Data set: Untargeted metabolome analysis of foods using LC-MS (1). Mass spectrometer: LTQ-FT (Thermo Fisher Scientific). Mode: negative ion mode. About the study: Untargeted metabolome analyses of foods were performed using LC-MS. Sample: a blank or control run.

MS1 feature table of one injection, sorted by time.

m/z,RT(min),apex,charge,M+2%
920.713,24.02,5.5e2,-,-
1381.044,24.06,7.6e2,-,-
613.821,24.17,1.0e3,-,-
613.808,24.21,1.6e3,-,-
552.428,24.21,1.1e3,-,-
690.507,24.29,7.1e2,-,-
690.521,24.38,1.6e3,-,-
613.798,24.38,1.6e3,-,-
424.941,24.38,9.4e2,-,-
394.602,24.46,9.9e2,-,-
424.955,24.46,9.0e2,-,-
789.181,24.50,1.2e3,-,-
460.359,24.50,6.7e2,-,-
920.711,24.50,6.3e2,-,-
518.466,24.60,5.8e2,-,-
552.417,24.64,8.5e2,-,-
1104.811,24.64,5.9e2,-,-
1348.933,24.69,6.6e2,-,-
690.497,24.73,1.6e3,-,-
613.779,24.73,1.5e3,-,-
394.590,24.77,9.1e2,-,-
424.943,24.77,7.9e2,-,-
460.352,24.77,7.1e2,-,-
920.684,24.77,6.9e2,-,-
613.799,24.82,1.6e3,-,-
502.204,24.82,6.1e2,-,-
394.601,24.90,6.1e2,-,-
690.532,24.94,1.6e3,-,-
613.811,24.94,1.6e3,-,-
789.175,24.94,1.1e3,-,-
552.430,24.94,1.1e3,-,-
394.595,24.94,8.9e2,-,-
424.948,24.94,8.4e2,-,-
460.361,24.94,6.2e2,-,-
502.210,24.94,6.1e2,-,-
1104.835,24.94,5.2e2,-,-
613.783,25.35,1.4e3,-,-
789.142,25.35,1.0e3,-,-
690.498,25.39,1.1e3,-,-
690.486,25.39,8.0e2,-,-
424.923,25.39,6.3e2,-,-
613.827,25.48,1.5e3,-,-
789.197,25.48,1.1e3,-,-
690.537,25.53,1.5e3,-,-
613.816,25.53,1.4e3,-,-
552.433,25.53,8.7e2,-,-
613.799,25.61,1.1e3,-,-
789.161,25.61,1.1e3,-,-
394.591,25.61,6.8e2,-,-
690.513,25.65,1.5e3,-,-
613.792,25.65,1.4e3,-,-
920.689,25.65,6.4e2,-,-
502.195,25.65,5.9e2,-,-
460.347,25.65,5.9e2,-,-
340.835,25.77,6.9e2,-,-
190.928,25.77,5.4e2,-,-
789.152,25.89,1.1e3,-,-
789.178,25.98,1.1e3,-,-
690.529,26.03,1.5e3,-,-
613.807,26.03,1.5e3,-,-
552.427,26.03,9.6e2,-,-
460.358,26.03,6.0e2,-,-
613.824,26.11,1.6e3,-,-
789.197,26.11,1.1e3,-,-
394.596,26.16,9.8e2,-,-
613.777,26.16,5.9e2,-,-
690.541,26.20,1.6e3,-,-
424.954,26.20,9.8e2,-,-
1381.039,26.20,8.2e2,-,-
460.364,26.20,6.3e2,-,-
502.215,26.20,5.9e2,-,-
690.553,26.34,1.2e3,-,-
920.688,26.40,7.1e2,-,-
1104.847,26.45,6.3e2,-,-
690.536,26.61,1.5e3,-,-
690.520,26.79,1.5e3,-,-
613.798,26.79,1.4e3,-,-
789.162,26.79,1.1e3,-,-
552.422,26.79,9.2e2,-,-
394.588,26.79,6.8e2,-,-
424.940,26.79,6.7e2,-,-
789.188,26.92,1.1e3,-,-
552.439,26.92,1.0e3,-,-
394.604,26.92,8.9e2,-,-
460.368,26.92,6.5e2,-,-
920.716,26.92,6.1e2,-,-
502.219,26.92,5.6e2,-,-
613.821,26.97,1.5e3,-,-
424.952,27.00,7.8e2,-,-
394.600,27.00,7.5e2,-,-
613.811,27.07,1.5e3,-,-
502.211,27.07,5.6e2,-,-
789.209,27.15,6.9e2,-,-
1348.933,27.15,5.5e2,-,-
690.569,27.19,1.6e3,-,-
613.840,27.19,1.5e3,-,-
394.614,27.19,7.9e2,-,-
424.971,27.19,7.3e2,-,-
460.381,27.19,5.3e2,-,-
424.958,27.28,8.2e2,-,-
